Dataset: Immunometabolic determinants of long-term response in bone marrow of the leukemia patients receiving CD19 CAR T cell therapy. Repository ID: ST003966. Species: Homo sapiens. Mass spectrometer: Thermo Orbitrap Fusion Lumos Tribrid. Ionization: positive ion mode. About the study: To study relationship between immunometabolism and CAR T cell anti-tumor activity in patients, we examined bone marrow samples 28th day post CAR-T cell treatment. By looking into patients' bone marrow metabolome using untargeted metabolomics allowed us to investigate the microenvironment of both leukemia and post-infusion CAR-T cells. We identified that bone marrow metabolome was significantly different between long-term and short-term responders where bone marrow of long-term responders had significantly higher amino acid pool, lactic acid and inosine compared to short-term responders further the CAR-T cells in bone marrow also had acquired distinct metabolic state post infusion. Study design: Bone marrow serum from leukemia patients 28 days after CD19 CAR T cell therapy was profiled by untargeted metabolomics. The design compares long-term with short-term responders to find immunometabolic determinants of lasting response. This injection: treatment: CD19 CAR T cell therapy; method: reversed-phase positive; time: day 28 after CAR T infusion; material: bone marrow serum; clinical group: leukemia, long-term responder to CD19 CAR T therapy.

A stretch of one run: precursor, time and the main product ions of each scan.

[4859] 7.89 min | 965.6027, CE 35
mz:120.0803 int:46.2 / mz:136.0752 int:37.4 / mz:178.2912 int:76.5
mz:288.1551 int:100.0 / mz:574.2816 int:25.5 / mz:963.3768 int:46.3
mz:963.4899 int:65.3 / mz:963.6011 int:58.4 / mz:963.7098 int:48.6
mz:963.8248 int:93.6 / mz:964.0425 int:25.6 / mz:965.6006 int:76.2

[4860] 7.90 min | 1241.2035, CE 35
mz:120.0804 int:4.6 / mz:129.1018 int:4.4 / mz:136.0753 int:3.4
mz:137.8781 int:2.2 / mz:137.8940 int:3.3 / mz:137.9098 int:3.5
mz:137.9257 int:3.4 / mz:137.9415 int:2.5 / mz:141.1018 int:3.1
mz:169.0967 int:4.7 / mz:178.2917 int:4.6 / mz:270.1444 int:3.7
mz:288.1552 int:14.1 / mz:440.2141 int:5.2 / mz:1234.6287 int:2.6
mz:1238.9180 int:2.2 / mz:1239.3430 int:2.5 / mz:1241.2052 int:100.0

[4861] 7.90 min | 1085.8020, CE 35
mz:120.0803 int:40.1 / mz:129.1017 int:17.0 / mz:136.0752 int:31.2
mz:169.0966 int:22.5 / mz:178.2827 int:27.1 / mz:178.2928 int:42.6
mz:270.1441 int:16.8 / mz:288.1549 int:92.9 / mz:440.2124 int:23.2
mz:1071.4213 int:19.4 / mz:1083.6725 int:39.1 / mz:1083.8013 int:55.1
mz:1083.9246 int:69.8 / mz:1084.0558 int:56.3 / mz:1084.1781 int:16.7
mz:1085.7983 int:100.0

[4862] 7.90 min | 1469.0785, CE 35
mz:120.0806 int:3.8 / mz:129.1021 int:7.5 / mz:136.0755 int:3.9
mz:147.0762 int:3.7 / mz:163.2107 int:3.6 / mz:163.2292 int:4.8
mz:163.2477 int:5.4 / mz:163.2662 int:4.3 / mz:163.2847 int:3.5
mz:169.0969 int:3.2 / mz:248.1239 int:9.7 / mz:270.1446 int:4.7
mz:398.2030 int:5.7 / mz:416.2137 int:23.8 / mz:417.2166 int:4.0
mz:422.2028 int:3.4 / mz:440.2136 int:9.8 / mz:1469.0748 int:100.0

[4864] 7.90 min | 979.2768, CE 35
mz:120.0803 int:41.4 / mz:136.0751 int:40.9 / mz:147.0759 int:39.2
mz:178.2827 int:32.9 / mz:178.2928 int:52.0 / mz:248.1233 int:33.8
mz:416.2128 int:100.0 / mz:440.2124 int:19.2 / mz:702.3407 int:31.0
mz:975.6032 int:29.9 / mz:975.9389 int:26.1 / mz:977.6028 int:50.2
mz:977.7177 int:70.9

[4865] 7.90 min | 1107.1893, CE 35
mz:120.0802 int:17.5 / mz:136.0751 int:13.7 / mz:147.0759 int:12.7
mz:178.2894 int:39.5 / mz:248.1231 int:12.9 / mz:270.1436 int:9.0
mz:398.2016 int:8.9 / mz:416.2130 int:46.8 / mz:702.3414 int:9.2
mz:1104.8043 int:15.8 / mz:1104.9352 int:24.0 / mz:1105.0614 int:17.7
mz:1105.3082 int:16.5 / mz:1105.4387 int:12.6 / mz:1107.1825 int:100.0

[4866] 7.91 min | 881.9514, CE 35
mz:120.0802 int:27.3 / mz:136.0751 int:25.3 / mz:147.0759 int:19.8
mz:178.2900 int:100.0 / mz:248.1236 int:19.8 / mz:416.2129 int:32.7
mz:735.8070 int:17.6 / mz:850.3895 int:15.6 / mz:864.2805 int:15.4
mz:868.4343 int:26.6 / mz:869.5076 int:15.5 / mz:879.9448 int:22.2
mz:880.0463 int:66.1 / mz:880.1470 int:75.0 / mz:880.2496 int:27.4
mz:880.3489 int:25.5 / mz:880.4493 int:26.5 / mz:881.9482 int:99.4

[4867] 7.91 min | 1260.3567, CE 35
mz:120.0803 int:17.6 / mz:129.1016 int:26.0 / mz:136.0750 int:12.3
mz:139.9581 int:12.7 / mz:139.9742 int:18.3 / mz:139.9901 int:13.3
mz:147.0757 int:16.4 / mz:178.2854 int:62.4 / mz:178.2950 int:12.8
mz:248.1234 int:31.7 / mz:270.1441 int:14.5 / mz:398.2018 int:14.4
mz:416.2129 int:64.8 / mz:417.2156 int:18.2 / mz:440.2122 int:24.2
mz:1257.2069 int:18.8 / mz:1257.6342 int:13.6 / mz:1260.3535 int:100.0

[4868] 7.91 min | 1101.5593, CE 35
mz:120.0803 int:43.6 / mz:129.1019 int:22.6 / mz:130.0495 int:23.7
mz:136.0751 int:48.7 / mz:147.0760 int:36.7 / mz:149.5952 int:25.3
mz:149.6047 int:52.3 / mz:149.6151 int:66.3 / mz:149.6252 int:47.6
mz:248.1234 int:44.8 / mz:398.2020 int:25.9 / mz:416.2134 int:100.0
mz:440.2111 int:29.8 / mz:702.3397 int:34.1 / mz:1097.5503 int:20.3
mz:1099.8113 int:71.8 / mz:1100.0587 int:26.7

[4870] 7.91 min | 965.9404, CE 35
mz:120.0803 int:46.3 / mz:136.0753 int:35.6 / mz:288.1554 int:100.0
mz:574.2835 int:29.7 / mz:952.3752 int:18.2 / mz:963.3819 int:32.4
mz:963.4917 int:37.6 / mz:963.6035 int:50.5 / mz:963.7158 int:75.6
mz:963.8284 int:36.1 / mz:963.9457 int:23.4 / mz:965.9353 int:33.4

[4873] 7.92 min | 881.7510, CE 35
mz:120.0803 int:62.7 / mz:136.0751 int:55.4 / mz:147.0757 int:32.1
mz:149.5971 int:36.8 / mz:149.6068 int:74.7 / mz:149.6173 int:86.0
mz:149.6272 int:53.9 / mz:178.2878 int:31.4 / mz:416.2136 int:76.2
mz:845.5597 int:35.4 / mz:868.1417 int:56.7 / mz:875.3286 int:33.4
mz:878.3475 int:45.1 / mz:878.6694 int:55.0 / mz:879.9490 int:90.6
mz:880.1471 int:100.0 / mz:880.2452 int:43.6 / mz:881.7470 int:64.2

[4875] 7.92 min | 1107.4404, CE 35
mz:120.0802 int:16.1 / mz:136.0751 int:9.5 / mz:147.0760 int:9.2
mz:248.1233 int:12.3 / mz:398.2027 int:6.2 / mz:416.2130 int:32.5
mz:417.2151 int:7.5 / mz:1041.3875 int:8.7 / mz:1075.9337 int:5.9
mz:1104.9313 int:7.5 / mz:1105.0688 int:9.8 / mz:1105.1857 int:12.4
mz:1105.5573 int:8.5 / mz:1105.6832 int:6.8 / mz:1107.4363 int:100.0

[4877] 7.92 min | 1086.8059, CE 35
mz:120.0802 int:44.3 / mz:129.1020 int:19.8 / mz:136.0753 int:30.0
mz:169.0969 int:21.5 / mz:178.2836 int:100.0 / mz:178.2938 int:75.0
mz:288.1549 int:91.9 / mz:964.5588 int:21.3 / mz:1043.5665 int:18.7
mz:1057.0393 int:44.3 / mz:1071.2965 int:19.9 / mz:1078.8190 int:20.8
mz:1083.6948 int:33.0 / mz:1083.9215 int:41.0 / mz:1084.0480 int:43.9
mz:1084.1837 int:34.0 / mz:1085.2994 int:32.6 / mz:1086.8077 int:27.9

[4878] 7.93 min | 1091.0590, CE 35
mz:120.0803 int:33.8 / mz:136.0752 int:27.2 / mz:149.6046 int:28.3
mz:149.6147 int:37.9 / mz:149.6251 int:24.3 / mz:270.1439 int:15.2
mz:288.1550 int:58.4 / mz:416.2136 int:23.1 / mz:981.5989 int:17.7
mz:1056.0649 int:15.5 / mz:1061.1011 int:23.6 / mz:1076.5544 int:16.4
mz:1086.4064 int:17.6 / mz:1088.4249 int:21.0 / mz:1088.6819 int:18.0
mz:1089.0532 int:16.7 / mz:1089.3083 int:17.0 / mz:1091.0516 int:100.0

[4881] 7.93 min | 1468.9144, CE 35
mz:120.0803 int:6.0 / mz:129.1017 int:11.6 / mz:136.0751 int:5.5
mz:163.2288 int:5.8 / mz:163.2473 int:7.9 / mz:163.2658 int:6.3
mz:169.0966 int:4.7 / mz:178.2871 int:18.6 / mz:248.1235 int:12.6
mz:270.1445 int:6.6 / mz:398.2028 int:9.0 / mz:416.2133 int:33.1
mz:417.2163 int:6.3 / mz:422.2038 int:4.4 / mz:440.2130 int:12.4
mz:1351.2512 int:4.5 / mz:1461.7393 int:4.6 / mz:1468.9071 int:100.0

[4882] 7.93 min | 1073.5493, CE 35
mz:120.0802 int:46.5 / mz:129.1018 int:16.7 / mz:136.0751 int:31.1
mz:138.0544 int:17.3 / mz:178.2819 int:25.1 / mz:178.2919 int:67.9
mz:187.1072 int:98.3 / mz:288.1549 int:25.1 / mz:366.1377 int:14.5
mz:957.1376 int:19.4 / mz:1005.0124 int:15.2 / mz:1021.1934 int:14.7
mz:1066.2614 int:23.5 / mz:1069.6052 int:17.5 / mz:1073.5471 int:100.0

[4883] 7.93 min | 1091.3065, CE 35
mz:120.0803 int:38.8 / mz:129.1016 int:19.3 / mz:136.0751 int:33.2
mz:178.2891 int:31.1 / mz:270.1443 int:19.4 / mz:288.1548 int:47.3
mz:416.2129 int:31.0 / mz:987.1451 int:18.2 / mz:1030.8464 int:21.5
mz:1031.6615 int:32.9 / mz:1066.3835 int:22.2 / mz:1072.2629 int:19.0
mz:1077.7612 int:20.4 / mz:1088.3297 int:33.9 / mz:1088.9250 int:29.8
mz:1089.2972 int:30.0 / mz:1089.4279 int:31.8 / mz:1091.3049 int:100.0

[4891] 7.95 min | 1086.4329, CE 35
mz:120.0803 int:23.1 / mz:129.1018 int:11.4 / mz:136.0751 int:18.9
mz:178.2876 int:75.4 / mz:270.1438 int:11.2 / mz:288.1547 int:47.9
mz:440.2129 int:11.6 / mz:1039.5967 int:15.8 / mz:1071.5453 int:12.5
mz:1079.7671 int:12.3 / mz:1081.4163 int:14.5 / mz:1083.5509 int:14.6
mz:1083.9248 int:27.3 / mz:1084.0502 int:21.9 / mz:1084.1741 int:16.6
mz:1084.6782 int:12.6 / mz:1086.4275 int:100.0

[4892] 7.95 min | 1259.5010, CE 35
mz:120.0803 int:4.1 / mz:129.1017 int:4.8 / mz:136.0751 int:3.3
mz:139.9422 int:3.4 / mz:139.9581 int:3.2 / mz:147.0759 int:3.8
mz:178.2820 int:4.5 / mz:178.2919 int:10.9 / mz:248.1234 int:7.5
mz:270.1441 int:5.3 / mz:398.2021 int:4.4 / mz:416.2130 int:19.1
mz:417.2151 int:3.7 / mz:440.2123 int:5.4 / mz:1248.3500 int:3.6
mz:1253.0543 int:4.1 / mz:1257.3469 int:4.3 / mz:1259.4935 int:100.0

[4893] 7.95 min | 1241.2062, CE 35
mz:120.0803 int:7.7 / mz:129.1017 int:5.9 / mz:136.0751 int:6.1
mz:137.8937 int:3.9 / mz:137.9100 int:3.6 / mz:137.9255 int:3.5
mz:169.0963 int:6.3 / mz:178.2896 int:15.4 / mz:270.1442 int:4.9
mz:288.1548 int:15.9 / mz:440.2128 int:7.9 / mz:881.7336 int:4.0
mz:1228.0155 int:4.2 / mz:1234.0544 int:4.5 / mz:1236.4930 int:4.2
mz:1238.8998 int:5.4 / mz:1239.1940 int:4.7 / mz:1241.2012 int:100.0

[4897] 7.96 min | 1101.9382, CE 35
mz:120.0803 int:33.0 / mz:129.1017 int:14.6 / mz:136.0752 int:18.9
mz:147.0761 int:14.5 / mz:178.2880 int:87.9 / mz:248.1229 int:24.2
mz:416.2129 int:57.9 / mz:417.2168 int:12.7 / mz:440.2116 int:18.6
mz:702.3421 int:12.8 / mz:938.1708 int:13.7 / mz:1096.1329 int:12.6
mz:1099.6821 int:17.6 / mz:1099.8057 int:24.3 / mz:1099.9327 int:30.7
mz:1100.0554 int:30.7 / mz:1101.9327 int:100.0

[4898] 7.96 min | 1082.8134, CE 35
mz:120.0803 int:30.3 / mz:136.0752 int:24.8 / mz:147.0759 int:23.0
mz:178.2886 int:27.7 / mz:248.1236 int:26.2 / mz:398.2029 int:15.5
mz:416.2136 int:73.7 / mz:417.2168 int:14.0 / mz:440.2137 int:15.7
mz:702.3421 int:20.8 / mz:1080.5570 int:28.1 / mz:1080.6843 int:21.0
mz:1080.8102 int:23.5 / mz:1080.9359 int:28.9 / mz:1081.0637 int:28.9
mz:1082.8109 int:100.0

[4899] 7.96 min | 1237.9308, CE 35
mz:120.0804 int:6.8 / mz:129.1018 int:6.5 / mz:136.0753 int:5.5
mz:137.4982 int:4.6 / mz:137.5142 int:4.3 / mz:137.5300 int:4.5
mz:147.0760 int:4.7 / mz:248.1237 int:11.4 / mz:270.1444 int:4.7
mz:398.2029 int:5.4 / mz:416.2135 int:23.0 / mz:417.2164 int:5.1
mz:422.2025 int:4.1 / mz:440.2134 int:6.8 / mz:1235.3495 int:5.1
mz:1235.4927 int:3.9 / mz:1235.6392 int:4.2 / mz:1237.9269 int:100.0

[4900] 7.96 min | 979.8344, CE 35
mz:120.0803 int:23.5 / mz:136.0753 int:20.4 / mz:147.0759 int:15.0
mz:178.2829 int:18.8 / mz:178.2928 int:28.4 / mz:248.1233 int:12.5
mz:398.2020 int:10.8 / mz:416.2129 int:34.4 / mz:702.3389 int:12.4
mz:930.9196 int:12.3 / mz:977.6077 int:20.8 / mz:977.7158 int:21.3
mz:977.8314 int:28.5 / mz:977.9423 int:21.8 / mz:978.0530 int:25.9
mz:979.8303 int:100.0

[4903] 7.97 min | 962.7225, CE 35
mz:120.0803 int:59.5 / mz:129.1018 int:22.4 / mz:136.0752 int:40.5
mz:147.0759 int:32.6 / mz:248.1233 int:54.1 / mz:398.2027 int:25.1
mz:416.2132 int:97.6 / mz:440.2132 int:22.4 / mz:702.3404 int:29.8
mz:960.4924 int:42.1 / mz:960.6050 int:34.8 / mz:960.7180 int:70.6
mz:960.8312 int:100.0 / mz:960.9440 int:78.0 / mz:961.0521 int:37.5
mz:961.1613 int:24.6 / mz:962.7200 int:83.2

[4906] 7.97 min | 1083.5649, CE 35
mz:120.0803 int:46.1 / mz:136.0751 int:37.4 / mz:147.0759 int:32.0
mz:178.2910 int:61.5 / mz:248.1234 int:44.3 / mz:270.1441 int:19.1
mz:416.2130 int:100.0 / mz:417.2151 int:25.5 / mz:440.2121 int:22.5
mz:702.3395 int:28.7 / mz:1064.6724 int:28.1 / mz:1080.6840 int:41.3
mz:1080.8083 int:51.3 / mz:1080.9349 int:20.2 / mz:1081.0649 int:50.0
mz:1081.3087 int:18.9 / mz:1083.5643 int:42.0

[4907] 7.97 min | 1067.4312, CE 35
mz:120.0803 int:41.0 / mz:136.0753 int:35.6 / mz:169.0967 int:22.3
mz:270.1445 int:20.8 / mz:288.1552 int:100.0 / mz:1052.4255 int:19.4
mz:1061.5559 int:19.7 / mz:1064.5540 int:28.9 / mz:1064.6816 int:51.9
mz:1064.8082 int:39.7 / mz:1064.9308 int:53.6 / mz:1065.0551 int:38.4
mz:1065.2885 int:25.8 / mz:1067.4303 int:73.3

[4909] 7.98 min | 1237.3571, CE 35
mz:120.0803 int:4.9 / mz:129.1017 int:4.9 / mz:136.0752 int:4.8
mz:137.4981 int:4.4 / mz:137.5140 int:5.8 / mz:137.5299 int:4.3
mz:147.0759 int:3.8 / mz:178.2891 int:16.2 / mz:248.1234 int:7.9
mz:270.1442 int:4.5 / mz:398.2031 int:4.1 / mz:416.2133 int:21.9
mz:422.2025 int:3.4 / mz:440.2132 int:6.3 / mz:1234.9191 int:3.8
mz:1235.2025 int:4.4 / mz:1235.4874 int:3.7 / mz:1237.3512 int:100.0

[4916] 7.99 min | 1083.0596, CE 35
mz:120.0803 int:37.5 / mz:136.0751 int:31.1 / mz:147.0759 int:33.4
mz:178.2827 int:30.1 / mz:178.2927 int:49.6 / mz:248.1234 int:34.1
mz:416.2128 int:76.0 / mz:417.2155 int:16.7 / mz:702.3388 int:22.9
mz:1069.4023 int:17.6 / mz:1074.8381 int:17.1 / mz:1080.4216 int:17.9
mz:1080.5581 int:20.2 / mz:1080.6793 int:25.0 / mz:1080.8096 int:31.7
mz:1081.1969 int:18.8 / mz:1083.0601 int:100.0

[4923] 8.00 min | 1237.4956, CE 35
mz:120.0803 int:10.1 / mz:129.1018 int:8.0 / mz:136.0753 int:7.8
mz:138.0545 int:5.3 / mz:147.0760 int:5.5 / mz:169.0966 int:5.4
mz:178.2878 int:6.5 / mz:248.1236 int:10.9 / mz:270.1439 int:6.2
mz:398.2015 int:6.9 / mz:416.2131 int:26.8 / mz:417.2157 int:5.0
mz:440.2130 int:8.3 / mz:1041.8735 int:5.5 / mz:1203.7913 int:6.9
mz:1222.4603 int:5.1 / mz:1235.7748 int:5.5 / mz:1237.4941 int:100.0

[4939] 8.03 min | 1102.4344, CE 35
mz:120.0803 int:33.3 / mz:136.0753 int:24.1 / mz:147.0761 int:33.7
mz:178.2878 int:80.7 / mz:248.1236 int:29.2 / mz:416.2132 int:71.3
mz:417.2162 int:15.9 / mz:702.3395 int:18.9 / mz:1085.5304 int:17.4
mz:1093.1881 int:19.7 / mz:1099.8051 int:18.9 / mz:1100.1770 int:31.8
mz:1102.4331 int:100.0

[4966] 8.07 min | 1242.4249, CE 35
mz:120.0803 int:15.6 / mz:130.0494 int:12.6 / mz:136.0752 int:10.4
mz:138.0295 int:11.1 / mz:138.0374 int:12.3 / mz:138.0451 int:11.2
mz:147.0759 int:30.2 / mz:178.2844 int:20.4 / mz:248.1234 int:34.4
mz:270.1440 int:11.7 / mz:398.2028 int:16.3 / mz:416.2131 int:100.0
mz:417.2160 int:23.2 / mz:544.2719 int:13.3 / mz:702.3404 int:28.6
mz:1237.9713 int:10.4 / mz:1239.6049 int:14.7 / mz:1240.3314 int:11.8

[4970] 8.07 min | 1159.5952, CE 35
mz:120.0803 int:20.4 / mz:136.0753 int:25.6 / mz:147.0760 int:31.7
mz:178.2872 int:72.0 / mz:248.1237 int:31.4 / mz:398.2023 int:15.8
mz:416.2132 int:100.0 / mz:417.2163 int:22.7 / mz:702.3397 int:36.0
mz:703.3436 int:14.5 / mz:1151.2717 int:13.8 / mz:1154.4558 int:13.2
mz:1154.6230 int:12.4 / mz:1154.7894 int:17.1 / mz:1155.7910 int:18.1
mz:1156.3794 int:15.7 / mz:1157.3928 int:13.4 / mz:1157.5178 int:31.0

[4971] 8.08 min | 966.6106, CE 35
mz:120.0803 int:65.8 / mz:130.0493 int:17.6 / mz:136.0753 int:45.8
mz:147.0759 int:47.0 / mz:178.2901 int:100.0 / mz:248.1236 int:44.1
mz:398.2018 int:21.8 / mz:416.2130 int:97.2 / mz:417.2168 int:20.6
mz:684.3302 int:23.0 / mz:702.3391 int:34.6 / mz:955.8252 int:24.5
mz:961.5364 int:26.2 / mz:963.4901 int:24.4 / mz:963.8284 int:20.3
mz:964.6580 int:32.3 / mz:964.8802 int:19.3 / mz:966.6140 int:47.9

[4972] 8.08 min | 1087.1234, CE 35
mz:120.0803 int:32.8 / mz:136.0751 int:26.2 / mz:147.0759 int:31.7
mz:178.2869 int:70.1 / mz:248.1236 int:34.3 / mz:398.2024 int:12.2
mz:416.2131 int:100.0 / mz:417.2144 int:15.9 / mz:702.3407 int:30.8
mz:1080.1904 int:12.1 / mz:1082.8103 int:16.6 / mz:1083.2509 int:15.1
mz:1084.0648 int:14.5 / mz:1084.5466 int:18.3 / mz:1085.3085 int:13.3

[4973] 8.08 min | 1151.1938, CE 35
mz:120.0803 int:41.9 / mz:136.0753 int:43.7 / mz:147.0760 int:24.3
mz:149.6102 int:34.9 / mz:149.6206 int:31.8 / mz:248.1236 int:26.1
mz:270.1444 int:27.9 / mz:288.1550 int:89.6 / mz:398.2026 int:28.3
mz:416.2133 int:100.0 / mz:417.2165 int:20.0 / mz:702.3404 int:27.4
mz:1145.5229 int:22.2 / mz:1146.1167 int:25.6 / mz:1147.1293 int:23.3
mz:1147.4104 int:28.5 / mz:1147.9043 int:19.6 / mz:1148.0574 int:23.3

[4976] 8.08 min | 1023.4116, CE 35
mz:120.0803 int:47.6 / mz:136.0752 int:30.5 / mz:147.0758 int:38.4
mz:178.2874 int:81.8 / mz:248.1233 int:42.9 / mz:398.2020 int:22.7
mz:416.2130 int:100.0 / mz:417.2161 int:23.5 / mz:702.3395 int:37.3
mz:703.3445 int:15.4 / mz:815.4214 int:14.5 / mz:1016.2253 int:15.5
mz:1018.8740 int:18.5 / mz:1019.0894 int:15.9 / mz:1019.2180 int:16.8
mz:1020.9356 int:18.4 / mz:1021.2076 int:21.3 / mz:1021.4160 int:20.8

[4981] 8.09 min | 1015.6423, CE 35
mz:120.0803 int:100.0 / mz:136.0751 int:87.4 / mz:147.0759 int:39.1
mz:178.2829 int:55.6 / mz:178.2929 int:74.7 / mz:248.1234 int:40.6
mz:270.1439 int:34.6 / mz:288.1550 int:96.6 / mz:416.2132 int:92.5
mz:702.3389 int:45.7 / mz:979.3879 int:30.2 / mz:1008.8784 int:26.1

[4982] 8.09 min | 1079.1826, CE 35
mz:120.0803 int:52.4 / mz:136.0751 int:42.5 / mz:147.0759 int:27.0
mz:178.2867 int:100.0 / mz:248.1235 int:26.4 / mz:270.1441 int:24.4
mz:288.1550 int:69.4 / mz:416.2131 int:84.9 / mz:702.3396 int:23.3
mz:1070.6155 int:28.2 / mz:1074.4592 int:17.2 / mz:1074.6106 int:23.6
mz:1076.8606 int:22.0

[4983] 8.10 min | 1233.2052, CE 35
mz:120.0798 int:31.5 / mz:136.0747 int:24.0 / mz:137.0284 int:22.7
mz:147.0753 int:25.7 / mz:178.2852 int:91.6 / mz:178.2951 int:24.0
mz:248.1223 int:34.5 / mz:270.1429 int:23.8 / mz:288.1534 int:100.0
mz:398.2006 int:23.2 / mz:416.2107 int:93.2 / mz:702.3361 int:24.8
mz:1228.2650 int:30.0 / mz:1229.2767 int:25.1 / mz:1229.9091 int:37.1
mz:1230.0419 int:24.4 / mz:1230.2205 int:25.6 / mz:1231.6213 int:24.6

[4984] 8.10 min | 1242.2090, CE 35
mz:120.0803 int:11.6 / mz:130.0493 int:12.4 / mz:147.0759 int:19.5
mz:178.2846 int:51.7 / mz:178.2945 int:22.0 / mz:248.1235 int:33.3
mz:398.2025 int:16.3 / mz:416.2128 int:100.0 / mz:417.2163 int:19.2
mz:702.3399 int:31.3 / mz:1237.6353 int:10.8 / mz:1237.9142 int:17.5
mz:1238.0887 int:11.0 / mz:1239.1403 int:11.1 / mz:1239.3276 int:11.0
mz:1239.5433 int:13.1 / mz:1239.9945 int:10.8 / mz:1242.2020 int:44.1

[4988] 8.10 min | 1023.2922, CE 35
mz:120.0803 int:49.0 / mz:130.0493 int:17.8 / mz:136.0751 int:32.1
mz:147.0759 int:40.5 / mz:178.2892 int:74.1 / mz:248.1233 int:39.4
mz:398.2026 int:23.3 / mz:416.2131 int:100.0 / mz:417.2159 int:21.8
mz:684.3292 int:18.7 / mz:702.3401 int:40.4 / mz:1016.5198 int:20.0
mz:1018.0474 int:19.2 / mz:1018.8350 int:18.1 / mz:1019.1200 int:21.1
mz:1020.5148 int:23.1 / mz:1020.9948 int:26.6 / mz:1021.3432 int:29.8

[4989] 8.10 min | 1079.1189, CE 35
mz:120.0803 int:40.6 / mz:136.0753 int:30.5 / mz:147.0760 int:21.0
mz:178.2905 int:100.0 / mz:248.1231 int:19.6 / mz:270.1445 int:14.3
mz:288.1547 int:49.4 / mz:416.2131 int:52.0 / mz:574.2816 int:14.5
mz:702.3400 int:19.3 / mz:1067.5425 int:15.3 / mz:1071.5427 int:16.9
mz:1072.0997 int:16.5 / mz:1074.7977 int:17.4 / mz:1075.3999 int:20.5

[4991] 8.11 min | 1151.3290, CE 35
mz:120.0803 int:37.7 / mz:136.0751 int:35.6 / mz:149.6008 int:39.5
mz:149.6111 int:60.3 / mz:149.6214 int:53.9 / mz:149.6315 int:25.5
mz:169.0966 int:23.7 / mz:248.1232 int:25.2 / mz:270.1445 int:28.3
mz:288.1547 int:71.5 / mz:416.2131 int:100.0 / mz:702.3387 int:32.1
mz:1079.3954 int:24.1 / mz:1143.8580 int:23.1 / mz:1147.3925 int:32.0
mz:1148.3459 int:27.0 / mz:1149.5349 int:32.3 / mz:1151.3311 int:53.8

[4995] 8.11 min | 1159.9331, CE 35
mz:120.0803 int:18.1 / mz:136.0753 int:18.0 / mz:147.0759 int:27.9
mz:178.2823 int:33.8 / mz:178.2924 int:61.5 / mz:248.1235 int:34.6
mz:398.2017 int:21.4 / mz:416.2130 int:100.0 / mz:417.2160 int:23.5
mz:702.3395 int:29.8 / mz:1150.1887 int:12.7 / mz:1153.8583 int:13.7
mz:1154.2435 int:13.4 / mz:1154.9479 int:17.4 / mz:1155.4336 int:16.7
mz:1156.0035 int:18.3 / mz:1157.4342 int:13.2 / mz:1158.3186 int:19.6

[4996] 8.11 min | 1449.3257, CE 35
mz:147.0759 int:12.7 / mz:161.0067 int:12.4 / mz:161.0160 int:17.3
mz:161.0251 int:17.3 / mz:161.0343 int:18.6 / mz:161.0435 int:16.7
mz:161.0527 int:13.8 / mz:161.0619 int:11.1 / mz:178.2844 int:17.0
mz:248.1236 int:29.7 / mz:398.2029 int:18.3 / mz:416.2137 int:100.0
mz:417.2167 int:19.3 / mz:702.3414 int:16.8 / mz:1445.3179 int:13.4
mz:1447.5065 int:11.1 / mz:1447.7727 int:14.8 / mz:1449.3445 int:69.9

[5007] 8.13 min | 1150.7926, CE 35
mz:120.0804 int:43.1 / mz:136.0752 int:39.3 / mz:178.2857 int:29.1
mz:248.1239 int:32.9 / mz:270.1448 int:20.6 / mz:288.1549 int:92.9
mz:416.2132 int:100.0 / mz:702.3398 int:35.1 / mz:1143.4532 int:25.6
mz:1144.0381 int:28.7 / mz:1145.1786 int:19.6 / mz:1147.0833 int:21.9
mz:1147.8756 int:24.8 / mz:1148.4728 int:44.9 / mz:1148.8027 int:22.9
mz:1150.7930 int:52.5

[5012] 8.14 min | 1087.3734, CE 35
mz:120.0803 int:29.9 / mz:136.0752 int:25.8 / mz:147.0759 int:32.5
mz:248.1234 int:48.5 / mz:398.2027 int:15.7 / mz:416.2130 int:100.0
mz:417.2159 int:24.5 / mz:684.3303 int:16.2 / mz:702.3411 int:36.7
mz:1082.4341 int:20.8 / mz:1082.9208 int:17.2 / mz:1083.2928 int:13.9
mz:1083.9736 int:15.4 / mz:1085.0630 int:16.5 / mz:1085.1787 int:26.3
mz:1085.7943 int:18.8

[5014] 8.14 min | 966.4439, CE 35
mz:120.0803 int:67.0 / mz:136.0752 int:46.6 / mz:147.0759 int:46.0
mz:178.2865 int:25.6 / mz:248.1234 int:47.1 / mz:416.2130 int:100.0
mz:702.3401 int:43.3 / mz:703.3442 int:18.1 / mz:948.1974 int:19.9
mz:962.3440 int:30.8 / mz:963.3021 int:18.8 / mz:963.7855 int:22.6
mz:964.2484 int:18.0 / mz:964.5533 int:22.8 / mz:964.7668 int:20.9

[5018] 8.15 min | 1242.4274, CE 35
mz:120.0803 int:12.9 / mz:136.0752 int:12.3 / mz:147.0759 int:22.0
mz:178.2832 int:22.0 / mz:178.2931 int:25.9 / mz:248.1236 int:31.1
mz:398.2030 int:14.4 / mz:416.2136 int:100.0 / mz:417.2164 int:17.1
mz:702.3414 int:24.9 / mz:944.4681 int:10.5 / mz:1235.0604 int:11.8
mz:1236.9413 int:10.5 / mz:1238.2085 int:9.2 / mz:1238.3347 int:11.7
mz:1239.1355 int:13.8 / mz:1239.2714 int:10.3 / mz:1239.4226 int:10.9

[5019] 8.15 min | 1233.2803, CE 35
mz:120.0804 int:20.9 / mz:136.0752 int:18.3 / mz:178.2867 int:71.6
mz:248.1234 int:19.8 / mz:270.1442 int:18.4 / mz:288.1549 int:63.7
mz:416.2133 int:74.0 / mz:702.3407 int:19.6 / mz:1228.0103 int:18.5
mz:1228.4266 int:15.4 / mz:1228.7714 int:19.3 / mz:1229.0490 int:18.4
mz:1229.2087 int:20.9 / mz:1229.9034 int:19.5 / mz:1230.0527 int:24.1
mz:1230.2065 int:27.1 / mz:1230.7764 int:20.7 / mz:1233.2849 int:100.0

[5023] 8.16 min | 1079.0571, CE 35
mz:120.0802 int:75.1 / mz:136.0752 int:55.4 / mz:147.0758 int:37.9
mz:178.2865 int:48.2 / mz:248.1241 int:40.6 / mz:288.1549 int:84.9
mz:416.2137 int:100.0 / mz:1066.8578 int:30.2 / mz:1069.3529 int:31.3
mz:1073.6259 int:65.3 / mz:1076.4774 int:48.5 / mz:1076.6185 int:43.3
mz:1079.0487 int:83.9

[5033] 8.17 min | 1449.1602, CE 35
mz:147.0760 int:16.4 / mz:149.6158 int:10.6 / mz:161.0065 int:11.4
mz:161.0158 int:10.2 / mz:161.0251 int:11.9 / mz:161.0343 int:12.7
mz:161.0436 int:11.8 / mz:161.0528 int:8.6 / mz:248.1237 int:29.5
mz:270.1443 int:11.9 / mz:398.2028 int:14.9 / mz:416.2138 int:100.0
mz:417.2166 int:22.9 / mz:702.3410 int:15.5 / mz:815.4265 int:9.3
mz:944.4667 int:9.4 / mz:1444.0829 int:8.8 / mz:1445.8156 int:11.0

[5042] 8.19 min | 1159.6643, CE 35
mz:120.0804 int:22.7 / mz:130.0494 int:14.4 / mz:136.0752 int:19.7
mz:147.0760 int:32.0 / mz:178.2889 int:85.8 / mz:248.1238 int:38.4
mz:398.2025 int:19.2 / mz:416.2134 int:100.0 / mz:417.2161 int:26.1
mz:702.3403 int:33.3 / mz:703.3432 int:15.3 / mz:1148.9117 int:16.5
mz:1150.2285 int:19.6 / mz:1153.5718 int:15.5 / mz:1154.4460 int:15.8
mz:1154.7625 int:15.7 / mz:1156.6022 int:19.5 / mz:1157.1785 int:17.7

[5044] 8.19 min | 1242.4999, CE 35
mz:120.0803 int:10.6 / mz:136.0753 int:10.3 / mz:138.0374 int:8.5
mz:138.0534 int:9.2 / mz:147.0760 int:19.4 / mz:178.2861 int:32.8
mz:248.1237 int:27.7 / mz:398.2030 int:11.4 / mz:416.2137 int:66.2
mz:417.2166 int:14.1 / mz:702.3411 int:23.0 / mz:703.3449 int:9.2
mz:815.4253 int:8.3 / mz:1238.9900 int:14.6 / mz:1239.3726 int:11.6
mz:1239.7782 int:12.3 / mz:1240.8903 int:10.1 / mz:1242.4969 int:100.0

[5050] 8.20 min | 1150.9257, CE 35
mz:120.0803 int:38.1 / mz:136.0751 int:37.4 / mz:147.0758 int:26.7
mz:149.6016 int:39.6 / mz:149.6116 int:68.9 / mz:149.6217 int:55.9
mz:149.6319 int:25.8 / mz:248.1235 int:38.8 / mz:270.1441 int:43.3
mz:288.1548 int:99.1 / mz:398.2032 int:28.6 / mz:416.2130 int:100.0
mz:556.2717 int:28.8 / mz:702.3406 int:38.9 / mz:1147.1908 int:36.4
mz:1148.4590 int:27.3 / mz:1149.0770 int:30.7

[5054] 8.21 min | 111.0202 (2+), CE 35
mz:42.0337 int:23.6 / mz:43.0177 int:14.3 / mz:55.0540 int:5.9
mz:75.9351 int:7.3 / mz:79.4976 int:12.1 / mz:88.0040 int:10.3
mz:88.5029 int:100.0 / mz:93.0696 int:3.2 / mz:93.9456 int:3.6
mz:97.0092 int:4.5 / mz:97.5081 int:5.9 / mz:100.0109 int:19.6
mz:113.9633 int:4.0 / mz:115.9637 int:8.2 / mz:116.9616 int:47.7
mz:134.9721 int:5.0 / mz:178.2835 int:4.1 / mz:178.2935 int:3.1

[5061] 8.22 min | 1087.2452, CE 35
mz:120.0804 int:38.2 / mz:130.0495 int:18.4 / mz:136.0751 int:29.1
mz:147.0760 int:41.2 / mz:178.2864 int:88.1 / mz:248.1235 int:43.3
mz:398.2029 int:21.2 / mz:416.2131 int:100.0 / mz:417.2163 int:24.6
mz:684.3320 int:17.3 / mz:702.3401 int:48.1 / mz:1051.8029 int:19.9
mz:1080.2251 int:25.2 / mz:1081.8071 int:23.9 / mz:1084.2484 int:23.5
mz:1084.4751 int:18.8 / mz:1085.1598 int:18.7 / mz:1085.4299 int:17.4

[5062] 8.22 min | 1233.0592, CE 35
mz:120.0804 int:75.5 / mz:129.1017 int:29.7 / mz:136.0753 int:66.0
mz:141.1019 int:22.2 / mz:147.0760 int:31.7 / mz:149.6060 int:37.0
mz:149.6163 int:43.4 / mz:149.6264 int:29.8 / mz:169.0966 int:30.9
mz:248.1237 int:37.1 / mz:270.1443 int:33.6 / mz:288.1550 int:75.0
mz:416.2133 int:100.0 / mz:702.3400 int:21.3 / mz:1224.0704 int:30.3
mz:1226.6827 int:21.7 / mz:1230.9092 int:22.7 / mz:1231.0605 int:22.5

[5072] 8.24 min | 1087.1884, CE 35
mz:120.0803 int:24.5 / mz:130.0494 int:14.2 / mz:136.0751 int:24.8
mz:147.0760 int:29.5 / mz:248.1235 int:23.0 / mz:398.2033 int:14.6
mz:416.2133 int:83.3 / mz:417.2171 int:12.8 / mz:702.3398 int:30.5
mz:934.6120 int:11.7 / mz:1082.6372 int:11.1 / mz:1082.9868 int:11.3
mz:1083.6792 int:20.5 / mz:1084.4404 int:11.6 / mz:1084.5438 int:17.9
mz:1084.8851 int:15.3 / mz:1085.1904 int:24.3 / mz:1087.1768 int:100.0
